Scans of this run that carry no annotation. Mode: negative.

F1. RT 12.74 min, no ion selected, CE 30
(78.9610,100)
(59.0138,62)
(73.0288,54)
(112.9881,46)
(198.1445,29)
(92.9285,21)
(141.0151,21)
(127.0061,20)
(100.0402,12)
(102.9490,12)
(119.9422,12)
(156.1017,12)
(158.2912,12)
(168.9872,12)
(302.1717,12)
(56.2603,8)
(66.1780,8)
(69.0271,8)
(78.7207,8)
(94.9250,8)
(96.9649,8)
(97.0676,8)

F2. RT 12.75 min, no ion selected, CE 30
(59.0143,100)
(78.9606,96)
(112.9866,38)
(102.9545,21)
(73.0314,15)
(85.0331,15)
(241.0162,15)
(126.9948,13)
(156.9920,12)
(170.9446,12)
(190.0465,12)
(262.9823,12)
(61.9870,8)
(69.0403,8)
(71.0105,8)
(81.7217,8)
(86.6836,8)
(87.4911,8)
(101.0270,8)
(104.9513,8)
(119.0340,8)
(120.9297,8)

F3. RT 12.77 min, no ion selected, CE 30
(59.0151,100)
(78.9602,81)
(112.9847,70)
(102.9534,33)
(435.1042,26)
(94.9216,22)
(241.0128,22)
(96.9741,15)
(126.9999,15)
(141.0167,15)
(436.0914,11)
(92.9231,11)
(105.0195,11)
(129.9730,11)
(146.9807,11)
(175.0013,11)
(184.0989,11)
(193.0876,11)
(198.1553,11)
(241.6334,11)
(268.9271,11)
(954.6928,11)

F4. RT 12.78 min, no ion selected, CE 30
(435.1085,100)
(78.9615,97)
(59.0125,48)
(112.9833,45)
(436.1080,30)
(102.9611,24)
(96.9617,18)
(241.0099,15)
(126.1275,12)
(141.1014,12)
(437.1141,12)
(119.0431,9)
(156.9982,9)
(427.2613,9)
(438.1289,9)
(118.9372,8)
(56.9289,6)
(91.0401,6)
(92.9309,6)
(94.9250,6)
(96.3477,6)
(96.5969,6)

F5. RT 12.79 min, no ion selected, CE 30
(435.1104,100)
(78.9566,68)
(59.0150,46)
(112.9895,29)
(96.9699,25)
(73.0326,16)
(102.9617,16)
(127.0043,14)
(141.0131,11)
(241.0149,11)
(133.0827,9)
(436.1079,9)
(129.9751,7)
(249.0480,7)
(60.0211,5)
(419.0841,5)
(83.2823,4)
(85.0591,4)
(104.9448,4)
(114.7568,4)
(116.9742,4)
(119.0267,4)

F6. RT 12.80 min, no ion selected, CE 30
(435.1112,100)
(78.9594,82)
(59.0150,59)
(112.9821,51)
(436.1027,24)
(241.0140,22)
(96.9731,11)
(126.9937,11)
(73.0283,8)
(119.0371,8)
(144.0003,8)
(156.9802,8)
(193.0939,8)
(202.9792,8)
(593.0565,8)
(64.1471,5)
(78.5493,5)
(102.9508,5)
(104.9542,5)
(111.0080,5)
(112.1204,5)
(113.9907,5)

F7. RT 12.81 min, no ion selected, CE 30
(435.1100,100)
(59.0136,80)
(112.9863,51)
(78.9613,41)
(102.9569,24)
(101.0261,22)
(249.0786,16)
(126.9943,13)
(241.0158,13)
(261.0830,13)
(436.1106,13)
(60.0884,10)
(61.9909,10)
(73.0243,10)
(94.9123,10)
(96.9691,10)
(99.6110,10)
(100.9300,10)
(119.0482,10)
(129.9801,10)
(165.0573,10)
(217.0082,10)

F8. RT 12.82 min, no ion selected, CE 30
(435.1021,100)
(59.0125,65)
(78.9592,62)
(112.9849,50)
(261.0763,23)
(102.9541,22)
(73.0286,15)
(119.0344,15)
(101.0263,15)
(99.0062,12)
(127.0075,12)
(133.0849,12)
(141.0129,12)
(156.9799,12)
(223.0031,12)
(241.0166,12)
(358.9217,12)
(436.1443,12)
(225.0070,11)
(59.8151,8)
(82.8258,8)
(103.7625,8)

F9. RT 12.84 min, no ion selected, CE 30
(59.0149,100)
(435.1147,54)
(78.9599,46)
(112.9880,46)
(141.0224,33)
(126.9998,29)
(241.0031,25)
(102.9465,17)
(156.9873,12)
(160.9746,12)
(69.8829,8)
(70.0285,8)
(72.8657,8)
(73.0286,8)
(77.3434,8)
(84.5134,8)
(92.9218,8)
(94.9339,8)
(102.9733,8)
(104.9542,8)
(111.9757,8)
(113.0349,8)

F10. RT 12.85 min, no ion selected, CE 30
(59.0132,100)
(112.9861,72)
(435.1153,29)
(127.0004,25)
(141.0113,25)
(92.9333,22)
(78.9564,21)
(102.9641,21)
(156.1001,17)
(101.0205,13)
(194.9791,13)
(383.1825,13)
(628.7957,10)
(69.7558,8)
(89.0248,8)
(94.2835,8)
(104.9483,8)
(105.0126,8)
(111.7846,8)
(113.0618,8)
(126.1333,8)
(128.0308,8)

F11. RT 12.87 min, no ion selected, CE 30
(112.9847,100)
(59.0132,93)
(127.0010,60)
(78.9582,47)
(102.9603,33)
(435.1129,33)
(141.0196,33)
(60.9803,20)
(92.9297,20)
(156.1036,20)
(202.9429,20)
(52.2799,13)
(71.1421,13)
(87.0500,13)
(89.0428,13)
(96.9552,13)
(101.0203,13)
(101.0525,13)
(120.0466,13)
(120.7453,13)
(128.3329,13)
(129.9678,13)

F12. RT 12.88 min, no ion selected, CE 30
(59.0153,100)
(112.9845,53)
(102.9542,18)
(73.0303,15)
(119.0291,15)
(91.0039,11)
(127.0020,11)
(266.9924,11)
(296.2224,11)
(77.6841,7)
(92.9249,7)
(99.0139,7)
(99.0769,7)
(99.9212,7)
(100.9345,7)
(104.5589,7)
(106.2839,7)
(118.9372,7)
(134.0432,7)
(136.0254,7)
(137.6975,7)
(140.4079,7)

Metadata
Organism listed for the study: Drosophila melanogaster
Mass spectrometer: Waters Xevo QTofMS
Dataset: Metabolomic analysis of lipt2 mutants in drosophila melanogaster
